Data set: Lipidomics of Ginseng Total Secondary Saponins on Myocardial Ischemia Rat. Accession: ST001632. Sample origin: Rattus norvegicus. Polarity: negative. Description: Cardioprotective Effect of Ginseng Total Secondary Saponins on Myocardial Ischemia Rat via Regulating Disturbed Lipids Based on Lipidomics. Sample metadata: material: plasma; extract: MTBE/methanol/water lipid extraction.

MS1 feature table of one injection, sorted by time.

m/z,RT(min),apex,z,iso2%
819.558,11.92,1.5e3,-,-
765.578,11.94,6.3e3,1,-
908.541,11.94,2.3e3,-,-
723.523,11.96,2.7e3,-,-
932.521,11.96,2.0e3,-,-
764.525,11.98,6.2e3,1,-
807.505,11.98,5.9e3,-,-
802.564,11.98,3.8e3,-,-
814.517,11.98,2.4e3,-,-
815.544,11.98,2.4e3,-,-
892.534,11.99,5.9e3,1,-
907.536,11.99,4.9e3,-,-
942.499,11.99,4.1e3,-,-
993.495,11.99,3.3e3,-,-
412.272,11.99,2.6e3,-,-
828.579,12.01,3.8e3,-,-
847.598,12.03,5.9e3,-,-
416.759,12.03,5.0e3,2,-
400.272,12.03,4.9e3,-,-
790.518,12.03,4.7e3,1,-
759.568,12.03,2.3e3,-,-
732.565,12.03,2.0e3,-,-
901.507,12.05,6.0e3,-,-
850.641,12.05,3.9e3,-,-
740.525,12.05,3.7e3,-,-
908.521,12.05,3.3e3,1,-
986.538,12.05,2.3e3,-,-
874.297,12.05,9.9e2,-,-
951.524,12.07,5.6e3,1,-
909.551,12.07,2.0e3,-,-
441.767,12.09,4.7e3,2,-
602.388,12.09,4.3e3,-,-
762.531,12.09,4.3e3,-,-
847.524,12.10,3.3e3,-,-
762.509,12.12,5.3e3,-,-
856.533,12.12,2.9e3,-,-
920.556,12.14,5.6e3,-,-
850.825,12.14,2.8e3,2,-
889.572,12.14,2.5e3,-,-
839.565,12.14,2.4e3,-,-
850.867,12.14,2.4e3,-,-
935.543,12.14,1.7e3,-,-
851.327,12.14,1.6e3,3,-
849.973,12.14,9.6e2,3,-
851.463,12.16,3.9e3,-,-
850.773,12.16,3.1e3,-,-
851.683,12.16,2.9e3,-,-
851.420,12.16,2.8e3,-,-
851.691,12.16,2.5e3,-,-
850.765,12.16,2.5e3,-,-
851.386,12.16,2.5e3,3,-
850.250,12.16,2.4e3,2,-
850.853,12.16,2.4e3,2,-
851.412,12.16,2.3e3,3,-
850.835,12.16,2.2e3,2,-
850.301,12.16,2.1e3,2,-
850.275,12.16,2.0e3,2,-
851.402,12.16,1.9e3,3,-
850.292,12.16,1.9e3,2,-
851.254,12.16,1.8e3,3,-
850.224,12.16,1.7e3,-,-
850.157,12.16,1.5e3,-,-
850.106,12.16,1.2e3,-,-
747.778,12.18,2.4e3,-,-
747.289,12.18,2.1e3,2,-
747.248,12.18,2.0e3,2,-
747.297,12.18,1.8e3,2,-
747.840,12.18,1.8e3,-,-
748.425,12.18,1.8e3,-,-
850.948,12.18,1.7e3,-,-
748.397,12.18,1.1e3,-,-
748.547,12.19,5.7e3,-,-
748.598,12.19,5.2e3,-,-
761.582,12.19,2.4e3,-,-
747.785,12.19,2.2e3,-,-
747.820,12.19,2.1e3,2,-
747.793,12.19,2.1e3,-,-
747.882,12.19,2.0e3,-,-
747.827,12.19,1.9e3,-,-
747.936,12.19,1.9e3,-,-
747.183,12.19,1.5e3,-,-
869.556,12.21,5.6e3,-,-
805.525,12.21,4.3e3,-,-
849.614,12.21,3.6e3,-,-
838.561,12.21,3.5e3,-,-
786.578,12.21,3.4e3,-,-
866.548,12.21,2.8e3,-,-
747.867,12.21,2.0e3,-,-
747.947,12.21,1.7e3,-,-
747.304,12.21,1.4e3,2,-
746.733,12.21,1.3e3,2,-
910.522,12.27,4.4e3,-,-
827.588,12.28,4.7e3,-,-
840.576,12.28,3.8e3,-,-
827.675,12.28,3.5e3,-,-
826.291,12.28,3.1e3,-,-
853.533,12.28,1.8e3,-,-
826.779,12.30,3.3e3,-,-
826.259,12.30,3.3e3,-,-
826.174,12.30,2.7e3,-,-
826.228,12.30,2.1e3,-,-
885.145,12.32,3.7e3,-,-
885.773,12.33,6.4e3,-,-
886.619,12.33,6.4e3,-,-
885.754,12.33,6.3e3,-,-
885.764,12.33,5.5e3,-,-
885.330,12.33,5.4e3,3,-
885.794,12.33,5.2e3,2,-
885.844,12.33,4.8e3,-,-
885.823,12.33,4.6e3,-,-
885.860,12.33,4.5e3,-,-
885.966,12.33,4.1e3,3,-
885.938,12.33,3.7e3,2,-
885.191,12.33,3.5e3,1,-
885.881,12.33,3.4e3,2,-
886.124,12.33,2.8e3,-,-
885.093,12.33,2.4e3,-,-
803.598,12.35,6.2e3,-,-
802.356,12.35,5.1e3,3,-
803.653,12.35,4.1e3,-,-
803.692,12.35,3.9e3,-,-
802.233,12.35,3.8e3,-,-
803.718,12.35,3.7e3,-,-
802.295,12.35,3.5e3,2,-
803.667,12.35,3.5e3,-,-
802.248,12.35,3.5e3,2,-
802.317,12.35,3.4e3,2,-
803.683,12.35,3.2e3,-,-
802.838,12.35,3.0e3,-,-
802.306,12.35,3.0e3,2,-
803.706,12.35,2.9e3,-,-
802.102,12.35,2.8e3,-,-
803.728,12.35,2.6e3,-,-
802.780,12.35,2.4e3,-,-
803.736,12.35,1.8e3,-,-
802.184,12.37,2.8e3,-,-
803.800,12.37,2.1e3,-,-
430.775,12.38,4.0e3,-,-
852.531,12.38,3.8e3,-,-
825.613,12.38,3.4e3,-,-
842.547,12.40,3.1e3,-,-
846.588,12.40,2.9e3,-,-
829.556,12.42,6.6e3,-,-
820.542,12.43,3.7e3,1,-
829.610,12.43,1.8e3,-,-
627.409,12.47,4.9e3,-,-
912.538,12.47,2.9e3,-,-
406.291,12.49,4.1e3,-,-
880.566,12.50,5.5e3,-,-
879.498,12.50,2.5e3,1,-
879.454,12.50,2.3e3,-,-
878.796,12.50,2.2e3,-,-
878.906,12.50,1.8e3,-,-
879.103,12.50,1.4e3,3,-
884.563,12.52,5.1e3,-,-
879.747,12.52,1.8e3,-,-
762.566,12.54,5.6e3,-,-
906.585,12.54,5.3e3,-,-
602.387,12.54,3.4e3,-,-
601.393,12.54,3.4e3,-,-
677.498,12.54,2.1e3,-,-
822.573,12.61,4.8e3,-,-
806.563,12.61,4.2e3,-,-
892.608,12.62,5.9e3,1,-
854.312,12.62,5.8e3,2,-
854.939,12.62,5.2e3,2,-
855.062,12.62,4.5e3,3,-
854.911,12.62,4.5e3,3,-
854.885,12.62,4.2e3,2,-
854.974,12.62,4.0e3,3,-
854.330,12.62,4.0e3,2,-
938.553,12.62,3.9e3,-,-
855.273,12.62,3.3e3,-,-
855.256,12.62,3.2e3,2,-
855.178,12.62,3.2e3,-,-
854.877,12.64,5.6e3,-,-
854.921,12.64,5.4e3,2,-
854.850,12.64,5.3e3,2,-
854.295,12.64,4.1e3,2,-
854.277,12.64,3.5e3,-,-
854.251,12.64,3.1e3,-,-
854.163,12.64,2.4e3,-,-
855.864,12.64,2.3e3,-,-
854.119,12.64,2.2e3,-,-
831.544,12.67,5.3e3,-,-
834.655,12.67,2.0e3,-,-
830.803,12.69,5.5e3,-,-
830.321,12.69,4.7e3,2,-
724.529,12.69,4.1e3,-,-
831.732,12.69,3.3e3,-,-
830.276,12.69,3.2e3,2,-
830.954,12.69,3.1e3,2,-
830.987,12.69,3.1e3,2,-
830.881,12.69,3.1e3,-,-
830.207,12.69,2.7e3,-,-
829.918,12.69,1.7e3,-,-
830.338,12.71,5.0e3,2,-
831.509,12.71,4.7e3,-,-
830.795,12.71,3.8e3,-,-
830.305,12.71,3.8e3,2,-
831.790,12.71,3.6e3,-,-
830.330,12.71,3.6e3,2,-
831.715,12.71,3.5e3,-,-
831.760,12.71,2.8e3,-,-
830.114,12.71,2.5e3,-,-
830.059,12.71,2.1e3,3,-
830.371,12.72,5.4e3,3,-
830.255,12.72,4.5e3,2,-
830.864,12.72,4.1e3,-,-
830.904,12.72,3.7e3,-,-
830.266,12.72,3.6e3,2,-
831.724,12.72,3.5e3,-,-
830.313,12.72,3.5e3,2,-
831.710,12.72,3.2e3,3,-
830.938,12.72,2.7e3,2,-
829.896,12.72,2.5e3,-,-
831.773,12.72,2.2e3,-,-
831.827,12.72,2.2e3,-,-
894.623,12.74,4.2e3,-,-
848.572,12.77,5.5e3,-,-
948.597,12.77,3.7e3,-,-
857.511,12.77,3.1e3,-,-
856.830,12.77,1.9e3,-,-
856.206,12.77,1.9e3,-,-
856.153,12.77,1.4e3,3,-
936.596,12.79,4.5e3,-,-
895.617,12.79,4.2e3,-,-
857.751,12.79,1.7e3,-,-
856.274,12.79,1.5e3,-,-
857.778,12.79,1.4e3,-,-
873.671,12.81,5.9e3,1,-
781.572,12.81,3.2e3,-,-
889.554,12.81,2.2e3,-,-
885.600,12.81,1.8e3,-,-
915.598,12.83,4.4e3,-,-
914.569,12.83,4.2e3,1,-
874.558,12.83,1.7e3,-,-
908.601,12.84,5.3e3,-,-
886.580,12.84,2.7e3,-,-
768.555,12.86,6.5e3,-,-
834.579,12.86,5.4e3,1,-
422.304,12.86,4.6e3,-,-
899.615,12.86,4.1e3,-,-
861.598,12.86,4.0e3,1,-
856.562,12.88,3.7e3,-,-
717.478,12.88,2.1e3,-,-
610.418,12.88,1.8e3,-,-
858.459,12.88,1.0e3,-,-
871.552,12.90,1.9e3,-,-
747.578,12.90,1.8e3,-,-
812.582,12.90,1.8e3,-,-
713.455,12.90,1.4e3,-,-
864.551,12.92,5.3e3,-,-
807.574,12.92,3.5e3,-,-
865.582,12.92,2.7e3,-,-
891.551,12.92,2.3e3,-,-
702.545,12.93,4.5e3,-,-
916.569,12.95,6.5e3,-,-
842.629,12.95,4.5e3,-,-
917.588,12.95,4.1e3,-,-
836.567,12.95,2.1e3,-,-
778.599,12.95,1.9e3,-,-
832.821,12.95,1.8e3,-,-
832.333,12.95,1.8e3,2,-
832.323,12.95,1.6e3,2,-
832.263,12.97,2.7e3,2,-
832.905,12.97,2.0e3,-,-
832.863,12.97,1.9e3,-,-
861.670,12.97,1.7e3,-,-
832.286,12.97,1.6e3,-,-
856.692,12.99,3.3e3,-,-
899.686,12.99,2.7e3,-,-
855.448,12.99,2.3e3,3,-
855.898,12.99,2.1e3,-,-
855.876,12.99,2.1e3,-,-
855.408,12.99,2.0e3,3,-
855.981,12.99,1.8e3,-,-
855.888,12.99,1.8e3,-,-
830.572,12.99,1.8e3,-,-
769.624,13.00,4.8e3,-,-
968.585,13.00,4.4e3,-,-
887.603,13.00,3.9e3,-,-
940.623,13.00,3.6e3,-,-
856.904,13.00,2.5e3,-,-
854.632,13.00,2.1e3,-,-
904.577,13.00,1.9e3,-,-
875.614,13.02,4.6e3,-,-
991.637,13.02,4.4e3,1,-
734.395,13.02,2.4e3,-,-
909.551,13.02,2.2e3,-,-
850.586,13.02,2.0e3,-,-
829.800,13.02,1.6e3,-,-
881.677,13.04,4.2e3,-,-
610.543,13.04,3.1e3,-,-
568.362,13.06,2.8e3,-,-
844.563,13.07,5.9e3,-,-
852.658,13.07,5.5e3,-,-
737.558,13.07,4.8e3,-,-
754.578,13.07,4.5e3,-,-
886.647,13.07,3.9e3,-,-
894.548,13.07,3.5e3,-,-
872.580,13.07,2.6e3,-,-
714.546,13.07,1.7e3,-,-
870.549,13.09,6.4e3,-,-
896.640,13.09,3.2e3,-,-
914.609,13.09,3.2e3,-,-
922.657,13.09,2.5e3,-,-
770.572,13.09,2.4e3,-,-
816.530,13.09,1.8e3,-,-
884.599,13.09,1.7e3,-,-
415.296,13.09,1.6e3,-,-
830.529,13.09,9.5e2,-,-
849.672,13.11,4.9e3,1,-
943.675,13.11,3.7e3,-,-
792.533,13.11,3.4e3,1,-
865.658,13.11,3.2e3,1,-
872.566,13.11,2.8e3,1,-
843.548,13.11,2.3e3,-,-
860.600,13.11,1.5e3,-,-
873.671,13.13,4.0e3,-,-
816.613,13.13,3.8e3,1,-
950.676,13.13,2.8e3,-,-
819.551,13.13,2.1e3,-,-
912.552,13.13,1.6e3,-,-
843.497,13.13,7.5e2,-,-
783.641,13.16,4.5e3,-,-
928.641,13.16,4.2e3,-,-
784.643,13.16,3.8e3,-,-
918.611,13.16,2.9e3,-,-
937.663,13.16,2.4e3,-,-
979.637,13.18,5.6e3,1,-
748.570,13.18,4.0e3,-,-
742.500,13.18,3.6e3,-,-
882.671,13.18,3.4e3,-,-
816.575,13.18,1.3e3,-,-
896.566,13.18,1.3e3,-,-
713.498,13.18,8.3e2,-,-
887.552,13.20,2.3e3,-,-
802.540,13.20,2.1e3,-,-
713.441,13.20,1.4e3,-,-
895.553,13.20,1.4e3,-,-
850.611,13.22,6.2e3,-,-
928.626,13.22,5.9e3,-,-
846.562,13.22,5.2e3,-,-
871.552,13.22,3.2e3,-,-
794.549,13.22,1.8e3,-,-
953.540,13.22,1.8e3,-,-
730.576,13.26,4.9e3,-,-
863.687,13.27,5.1e3,-,-
858.524,13.27,4.3e3,3,-
928.672,13.27,4.1e3,-,-
857.369,13.27,3.2e3,2,-
462.831,13.27,3.2e3,-,-
876.604,13.27,3.0e3,-,-
859.027,13.27,1.9e3,-,-
858.557,13.29,5.6e3,1,-
858.779,13.29,4.9e3,-,-
857.943,13.29,4.0e3,2,-
857.987,13.29,4.0e3,2,-
857.425,13.29,3.8e3,3,-
610.419,13.29,3.7e3,-,-
857.919,13.29,3.6e3,3,-
725.510,13.29,3.5e3,-,-
857.207,13.29,3.4e3,3,-
857.418,13.29,3.4e3,2,-
858.053,13.29,3.3e3,3,-
858.031,13.29,3.3e3,3,-
858.963,13.29,3.2e3,2,-
858.000,13.29,3.2e3,3,-
857.388,13.29,3.1e3,2,-
858.362,13.29,3.1e3,3,-
858.980,13.29,2.9e3,-,-
858.470,13.29,2.9e3,3,-
857.221,13.29,2.5e3,-,-
858.242,13.29,2.4e3,3,-
857.326,13.29,2.4e3,-,-
858.878,13.29,2.4e3,-,-
857.242,13.29,2.0e3,-,-
858.122,13.29,2.0e3,3,-
857.338,13.29,2.0e3,-,-
858.548,13.31,4.6e3,-,-
857.973,13.31,4.2e3,2,-
858.069,13.31,3.6e3,3,-
857.952,13.31,3.1e3,3,-
858.084,13.31,3.1e3,3,-
858.163,13.31,3.0e3,3,-
857.405,13.31,2.9e3,2,-
858.353,13.31,2.8e3,2,-
858.040,13.31,2.8e3,3,-
917.646,13.31,2.6e3,-,-
856.950,13.31,2.3e3,3,-
792.494,13.31,2.1e3,-,-
925.690,13.31,1.4e3,-,-
762.514,13.32,5.1e3,-,-
875.597,13.32,4.3e3,-,-
857.196,13.32,4.3e3,3,-
415.836,13.32,4.2e3,-,-
857.436,13.32,3.9e3,3,-
915.617,13.32,3.3e3,-,-
858.902,13.32,3.3e3,-,-
